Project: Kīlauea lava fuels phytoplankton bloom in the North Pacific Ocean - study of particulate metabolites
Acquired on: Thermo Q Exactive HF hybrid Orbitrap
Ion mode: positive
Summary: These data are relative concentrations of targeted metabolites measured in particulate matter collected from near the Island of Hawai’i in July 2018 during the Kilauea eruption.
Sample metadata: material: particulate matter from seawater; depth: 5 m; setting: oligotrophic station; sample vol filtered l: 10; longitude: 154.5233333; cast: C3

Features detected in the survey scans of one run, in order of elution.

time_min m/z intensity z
16.37 709.0725 6.4e4 -
16.42 354.9317 5.5e4 -
16.44 297.9356 5.7e4 -
16.45 105.0450 9.7e4 -
16.52 224.9883 3.9e4 -
16.71 216.0962 3.9e4 -
16.93 110.5219 6.3e4 -
16.95 104.1073 1.4e5 -
17.02 94.5461 7.0e4 -
17.07 144.9962 3.5e4 -
17.11 94.5464 6.2e4 -
17.17 94.5466 5.7e4 -
17.20 250.9876 6.4e4 -
17.20 110.5219 4.5e4 -
17.22 94.5464 5.4e4 -
17.24 110.5219 5.0e4 -
17.25 94.5460 6.0e4 -
17.31 110.5219 4.3e4 -
17.36 144.9962 3.3e4 -
17.39 110.5219 3.9e4 -
17.44 94.5461 5.4e4 -
17.49 110.5219 3.6e4 -
17.53 169.0884 3.5e4 -
17.53 144.9676 3.3e4 -
17.55 110.5219 3.3e4 -
17.57 94.5459 4.7e4 -
17.76 138.9064 4.3e4 -
17.76 126.1026 4.2e4 -
17.78 203.9334 4.9e4 -
17.78 217.1044 6.7e4 -
17.80 180.8729 1.0e5 -
17.80 162.9068 5.9e4 -
17.81 96.9222 4.7e4 -
17.82 94.5458 5.7e4 -
17.82 174.1276 5.1e4 -
17.86 140.1433 4.5e4 -
17.87 136.0215 1.3e5 -
17.87 223.8964 7.2e4 -
17.87 179.0636 4.4e4 -
17.88 298.7871 5.3e4 -
17.88 94.5463 5.1e4 -
17.88 110.0715 7.3e4 -
17.88 126.1026 5.1e4 -
17.90 201.1497 5.6e4 -
17.90 262.9259 6.0e4 -
17.92 365.1357 5.4e4 -
17.92 110.5219 3.5e4 -
17.93 145.9791 1.5e5 -
17.93 158.1538 8.7e4 -
17.93 218.1569 5.0e4 -
17.93 144.9678 4.3e4 -
17.94 200.1464 5.2e5 -
17.94 147.9771 7.3e4 -
17.94 173.0783 4.1e4 -
17.94 420.3316 3.3e4 -
17.94 170.0963 2.1e5 -
17.94 105.9540 1.6e5 -
17.94 425.2870 1.3e5 1
17.94 190.9017 6.1e4 -
17.95 231.9283 7.5e4 -
17.95 225.1959 6.8e4 1
17.95 398.7124 4.3e4 1
17.95 182.8699 3.5e4 -
